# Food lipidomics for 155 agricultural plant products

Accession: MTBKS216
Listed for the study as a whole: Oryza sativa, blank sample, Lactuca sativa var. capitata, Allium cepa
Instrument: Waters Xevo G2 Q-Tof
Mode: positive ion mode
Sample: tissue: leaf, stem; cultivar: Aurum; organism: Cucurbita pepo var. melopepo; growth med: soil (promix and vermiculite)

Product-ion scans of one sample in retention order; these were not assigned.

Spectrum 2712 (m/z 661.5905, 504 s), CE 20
121.101:9.38
123.119:21.18
133.100:14.71
147.115:18.93
149.131:14.43
161.131:18.48
175.151:10.75
189.164:44.12
201.163:23.30
203.178:18.73
213.166:9.44
215.183:14.50
405.356:28.98
661.598:100.00

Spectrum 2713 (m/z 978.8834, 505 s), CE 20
175.142:22.80
187.150:11.04
189.164:100.00
190.174:13.22
201.161:39.58
203.181:41.14
215.180:11.35
217.193:27.78
217.208:10.58
405.353:35.74
406.352:19.26
661.590:35.13
662.594:17.86
943.844:10.56

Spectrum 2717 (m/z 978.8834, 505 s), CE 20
189.156:100.00
189.166:67.33
190.163:16.04
191.179:15.98
201.164:38.38
203.179:20.85
217.192:42.92
218.189:22.19
297.258:30.40
405.349:43.65
424.369:12.41
661.597:47.73
662.578:29.42
943.866:14.29

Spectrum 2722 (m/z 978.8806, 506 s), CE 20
185.136:15.99
187.153:31.79
189.166:99.66
201.163:31.23
203.184:21.19
204.181:13.96
217.195:43.02
243.204:17.77
296.236:20.06
405.350:30.88
405.369:22.05
661.578:100.00
687.614:22.34
944.854:20.18

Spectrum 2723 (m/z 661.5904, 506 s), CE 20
109.103:51.06
120.086:74.89
121.100:32.76
147.119:46.37
149.122:100.00
160.115:34.89
173.133:40.84
175.141:53.17
189.165:30.62
201.161:46.37
217.190:30.62
269.232:35.74
405.346:36.59
578.520:71.07

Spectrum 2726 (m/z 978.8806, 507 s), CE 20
121.102:14.33
187.146:13.84
189.164:100.00
193.192:23.54
203.177:29.44
217.189:32.89
405.357:14.45
661.577:18.59
661.610:12.30
662.562:26.83
663.578:10.46
687.588:11.54
688.641:18.01
944.852:11.74

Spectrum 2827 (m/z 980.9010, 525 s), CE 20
189.167:100.00
190.166:10.76
201.169:12.01
203.169:14.39
215.183:13.22
217.198:44.24
218.197:9.36
405.352:25.61
406.348:9.08
423.363:18.95
661.580:42.36
689.582:11.13
689.620:28.17
690.633:23.66

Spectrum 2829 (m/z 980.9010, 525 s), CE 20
109.100:13.96
119.085:13.39
186.144:12.14
189.162:100.00
201.165:26.83
203.180:12.18
215.176:13.73
217.194:43.82
218.203:11.52
405.348:33.57
423.363:14.43
689.617:37.89
690.600:10.31
690.634:23.34

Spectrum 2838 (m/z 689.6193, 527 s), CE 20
109.104:16.80
147.119:25.85
161.132:20.25
175.148:33.79
187.149:16.37
189.159:36.11
191.175:16.85
255.215:37.01
313.277:25.93
395.373:39.65
405.355:34.20
575.500:27.17
584.269:18.65
689.613:100.00

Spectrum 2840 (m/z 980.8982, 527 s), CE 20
109.102:20.45
161.134:26.93
189.163:100.00
190.168:13.84
201.163:35.16
203.178:30.08
217.195:55.18
405.349:45.83
406.356:15.97
423.351:11.43
661.587:29.61
689.618:58.25
690.629:22.64
946.861:12.68

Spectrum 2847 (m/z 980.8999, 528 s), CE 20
109.101:9.99
189.164:100.00
190.167:11.52
201.164:28.81
203.179:23.32
217.193:54.79
218.199:10.10
405.354:40.82
406.357:15.28
423.361:18.98
661.585:30.00
662.584:17.47
689.618:30.91
690.629:12.71

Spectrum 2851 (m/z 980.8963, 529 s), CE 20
187.150:13.84
189.164:100.00
201.164:37.33
203.177:19.30
215.178:13.83
217.195:44.07
405.352:42.07
406.359:11.66
423.360:13.38
661.593:25.83
662.581:9.53
662.606:11.08
689.624:40.82
690.623:21.09

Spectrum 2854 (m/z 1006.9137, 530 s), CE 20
109.107:21.11
187.143:15.71
189.165:100.00
201.161:27.44
203.176:16.48
215.179:17.53
217.191:48.75
217.199:22.62
405.344:47.09
405.363:22.62
441.359:32.35
687.597:42.21
689.611:30.15
690.622:30.35

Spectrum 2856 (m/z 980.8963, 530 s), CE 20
109.102:18.13
187.148:13.17
189.164:100.00
190.169:11.46
201.152:10.24
201.165:19.35
203.179:23.99
217.197:34.16
405.350:32.45
423.356:13.38
661.589:26.64
662.598:12.02
689.622:28.56
690.627:15.03

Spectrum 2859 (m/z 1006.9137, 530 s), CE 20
109.103:8.69
189.165:100.00
190.173:10.39
201.162:17.13
217.199:45.43
311.278:11.73
405.347:17.65
406.356:8.00
687.640:7.11
688.629:14.25
689.597:17.60
689.629:23.45
690.648:24.07
971.872:6.88

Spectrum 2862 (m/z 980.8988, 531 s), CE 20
109.100:13.17
189.164:100.00
190.171:19.76
191.173:11.35
201.166:24.74
203.178:34.38
217.196:49.71
405.344:63.28
406.360:13.39
423.362:25.10
661.565:18.90
662.594:13.90
689.619:40.65
690.629:18.44

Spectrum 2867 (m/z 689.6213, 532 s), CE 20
109.099:34.11
147.123:25.20
159.122:45.21
161.133:58.15
187.150:32.20
189.168:35.94
201.167:35.08
203.176:34.06
215.177:26.22
217.195:30.76
243.216:33.45
397.383:54.05
576.504:24.16
689.617:100.00

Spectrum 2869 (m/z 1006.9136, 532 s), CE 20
175.140:11.41
189.165:100.00
190.175:12.19
201.165:14.93
203.185:11.16
217.188:24.55
217.196:26.42
405.359:25.81
406.353:15.78
688.592:10.99
689.618:36.84
690.605:13.81
971.856:21.85
973.872:15.89

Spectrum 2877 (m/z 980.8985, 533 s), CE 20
175.135:16.11
187.149:21.45
189.162:100.00
190.169:18.35
201.068:25.24
201.165:32.01
203.182:34.03
215.177:21.23
217.196:69.09
239.229:26.00
405.346:51.71
661.578:23.38
689.624:24.57
690.620:18.01

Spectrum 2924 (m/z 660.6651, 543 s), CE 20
109.104:52.69
121.105:14.61
123.117:33.37
123.123:24.27
135.089:15.28
149.134:12.89
158.123:32.23
165.133:13.07
243.207:31.64
261.221:43.82
279.230:24.35
643.635:100.00
644.640:29.10
660.665:15.65

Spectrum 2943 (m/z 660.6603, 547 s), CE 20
109.099:27.22
109.106:34.45
110.096:23.52
123.118:30.00
135.126:16.30
147.114:19.63
177.128:17.04
261.223:28.12
262.228:19.81
279.230:16.66
643.614:100.00
643.660:24.28
644.625:20.89
644.661:15.73

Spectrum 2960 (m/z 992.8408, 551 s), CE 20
109.102:23.45
121.101:26.07
151.077:100.00
159.120:23.65
161.129:22.44
163.147:23.78
175.151:23.65
199.148:28.76
201.163:26.49
229.124:25.39
257.222:27.95
297.251:18.68
311.205:33.59
747.604:35.21

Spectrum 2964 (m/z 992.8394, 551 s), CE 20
109.100:45.43
121.104:22.99
123.119:35.18
135.115:26.00
149.137:34.28
151.077:100.00
175.145:33.64
177.165:22.20
189.164:46.61
191.108:30.83
201.160:30.76
598.494:22.05
747.609:83.50
748.601:71.00

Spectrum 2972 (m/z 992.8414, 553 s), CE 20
109.101:19.81
121.101:17.48
135.121:16.31
137.137:22.68
149.135:42.63
151.074:100.00
161.134:19.18
163.149:33.40
175.148:16.92
177.162:19.23
203.179:14.99
217.194:17.68
747.609:45.36
748.626:19.81

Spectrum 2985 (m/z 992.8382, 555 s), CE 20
109.101:29.96
121.103:54.83
135.117:25.00
149.132:29.86
151.076:100.00
163.146:32.30
177.090:17.71
187.143:16.52
201.168:25.24
203.176:38.40
546.481:27.08
747.599:50.59
748.610:38.16
749.612:24.21

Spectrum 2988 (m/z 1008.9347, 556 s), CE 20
109.099:13.26
163.150:12.15
189.165:100.00
190.164:16.77
201.165:35.55
203.184:16.24
204.176:8.95
215.175:22.97
217.197:46.12
399.364:10.69
405.350:43.48
423.358:23.03
689.620:60.30
690.630:48.29

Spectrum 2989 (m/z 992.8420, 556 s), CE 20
109.100:14.39
133.105:16.43
135.116:15.64
149.136:25.46
151.077:100.00
163.150:14.26
175.151:22.14
189.160:13.48
191.110:17.90
231.220:19.04
393.251:14.18
463.353:20.19
595.501:17.65
747.609:26.42

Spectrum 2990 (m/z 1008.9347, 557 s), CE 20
187.149:20.25
189.166:100.00
191.175:15.75
201.164:39.28
203.178:20.08
215.173:13.27
217.192:32.35
311.278:11.88
405.346:54.54
406.353:13.20
423.359:14.27
528.488:11.31
689.628:92.24
690.627:31.71

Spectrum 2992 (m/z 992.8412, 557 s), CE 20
107.088:18.52
109.102:29.13
123.116:35.42
137.136:17.94
149.137:35.42
151.077:100.00
161.132:33.91
175.147:26.68
177.163:20.13
203.183:17.18
215.181:18.41
229.118:21.85
229.131:18.29
747.608:72.61

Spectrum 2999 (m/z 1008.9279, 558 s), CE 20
109.104:8.01
119.083:8.81
133.100:13.21
189.167:100.00
190.167:11.19
201.165:17.48
203.184:22.38
217.176:15.60
217.196:41.53
405.349:29.76
423.370:10.74
689.622:58.69
690.623:22.67
691.631:7.87

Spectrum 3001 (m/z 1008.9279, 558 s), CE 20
119.086:12.49
187.148:27.91
189.151:31.57
189.164:100.00
190.168:20.24
201.166:47.24
203.181:32.59
217.196:57.86
405.346:57.37
423.360:20.09
689.625:91.21
690.634:42.09
973.880:12.62
976.863:17.18

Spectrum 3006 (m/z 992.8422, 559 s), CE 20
109.098:26.15
135.118:45.43
151.077:100.00
161.137:26.54
163.151:32.79
177.086:27.61
189.090:25.49
191.114:33.62
201.163:19.23
229.122:58.98
230.121:18.85
337.204:18.65
689.617:24.52
747.602:47.88

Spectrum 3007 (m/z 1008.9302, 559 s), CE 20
109.103:20.37
187.144:11.02
189.162:100.00
190.170:18.09
201.166:36.16
203.179:17.48
217.196:31.64
405.352:26.39
406.353:13.01
423.358:12.76
689.625:56.54
690.617:34.91
690.659:14.65
691.628:35.25

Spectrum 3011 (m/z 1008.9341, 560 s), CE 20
187.148:13.88
189.166:100.00
190.167:9.80
201.154:13.67
201.164:24.39
203.180:29.13
215.171:12.87
217.201:74.95
219.170:12.21
245.192:17.98
405.354:48.56
625.672:14.66
689.620:71.04
690.635:23.88

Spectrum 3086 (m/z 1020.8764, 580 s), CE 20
121.098:63.04
121.106:47.44
135.117:83.15
138.079:43.63
149.138:52.29
151.077:100.00
152.081:35.21
161.130:48.73
175.146:33.89
190.156:41.85
217.193:34.77
245.222:54.83
747.598:61.96
748.597:86.72

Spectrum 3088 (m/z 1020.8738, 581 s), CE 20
107.087:22.41
109.104:29.05
121.097:27.83
137.133:37.21
151.077:99.95
161.142:22.77
187.151:28.93
203.175:38.48
211.148:52.00
367.340:30.52
747.585:21.45
747.616:25.49
748.610:100.00
908.817:23.58

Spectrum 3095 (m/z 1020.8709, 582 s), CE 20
109.100:21.23
121.100:27.12
123.118:17.93
137.132:25.66
149.137:25.10
151.077:100.00
163.146:30.15
189.175:69.34
217.199:27.12
255.196:41.43
257.213:33.28
747.592:55.37
747.619:33.37
748.612:40.62

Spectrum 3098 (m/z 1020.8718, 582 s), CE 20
109.105:30.42
121.104:27.78
149.133:58.06
151.077:100.00
175.149:32.45
185.131:27.49
203.178:27.95
231.132:27.03
257.159:39.89
473.418:22.20
485.337:57.67
543.484:25.93
747.593:35.69
748.600:22.51

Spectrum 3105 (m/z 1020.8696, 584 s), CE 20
109.100:37.30
135.115:44.12
137.136:26.20
149.131:35.38
151.068:32.81
151.076:100.00
161.131:32.47
163.147:37.50
175.147:36.43
189.166:28.76
231.207:29.39
285.257:25.34
297.191:27.05
747.615:69.29

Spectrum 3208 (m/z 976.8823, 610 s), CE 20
109.101:82.57
121.101:76.76
123.116:53.32
125.128:27.32
135.115:59.18
137.130:52.10
149.133:100.00
161.135:29.81
175.147:48.02
189.164:48.10
191.181:37.08
203.179:46.53
257.233:32.18
681.638:44.46

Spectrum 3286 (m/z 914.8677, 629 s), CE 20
111.115:52.73
111.123:34.03
123.113:23.96
135.115:100.00
136.115:30.20
149.132:59.38
181.144:90.28
189.164:42.36
292.793:29.17
296.242:39.94
296.263:43.58
347.357:25.37
483.472:45.83
619.620:52.29

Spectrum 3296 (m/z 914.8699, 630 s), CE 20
107.090:30.30
109.099:100.00
123.119:31.20
135.113:28.78
149.132:80.32
163.154:27.73
189.164:46.97
203.175:28.17
255.213:42.11
296.253:29.13
327.288:56.35
619.598:60.11
619.619:33.62
620.619:39.99

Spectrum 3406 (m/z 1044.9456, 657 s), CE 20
109.099:69.29
109.106:69.97
121.102:43.92
123.119:30.91
135.120:100.00
137.136:83.74
149.133:76.32
161.131:42.82
163.150:50.93
242.199:29.42
296.262:30.49
749.680:44.24
766.736:31.81
789.546:29.17

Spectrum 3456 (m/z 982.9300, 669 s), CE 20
109.104:34.33
121.104:32.37
123.113:43.55
149.136:100.00
163.146:49.98
177.160:19.06
189.164:30.57
273.128:32.86
296.261:55.57
297.263:33.91
485.502:21.78
687.672:93.16
688.683:18.63
982.927:17.59

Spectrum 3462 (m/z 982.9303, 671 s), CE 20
109.101:100.00
121.100:45.24
123.120:47.92
135.120:41.04
149.130:73.63
161.137:40.50
163.152:41.75
203.179:49.46
217.193:44.70
296.251:88.72
427.410:40.28
483.490:41.11
687.675:96.97
688.690:71.29

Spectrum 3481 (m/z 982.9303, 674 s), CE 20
105.070:27.66
109.100:46.41
121.101:55.47
133.101:36.74
149.134:85.25
161.134:31.79
177.161:29.30
177.169:27.22
189.161:37.55
215.164:34.08
217.194:45.43
296.256:100.00
687.692:78.76
688.676:29.71

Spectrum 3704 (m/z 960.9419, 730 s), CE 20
109.100:54.79
121.101:45.29
123.117:36.33
135.119:23.33
149.128:32.10
149.138:55.22
163.152:21.29
187.159:22.24
189.164:52.44
231.204:19.80
687.680:69.97
688.680:100.00
688.710:18.71
705.698:25.49
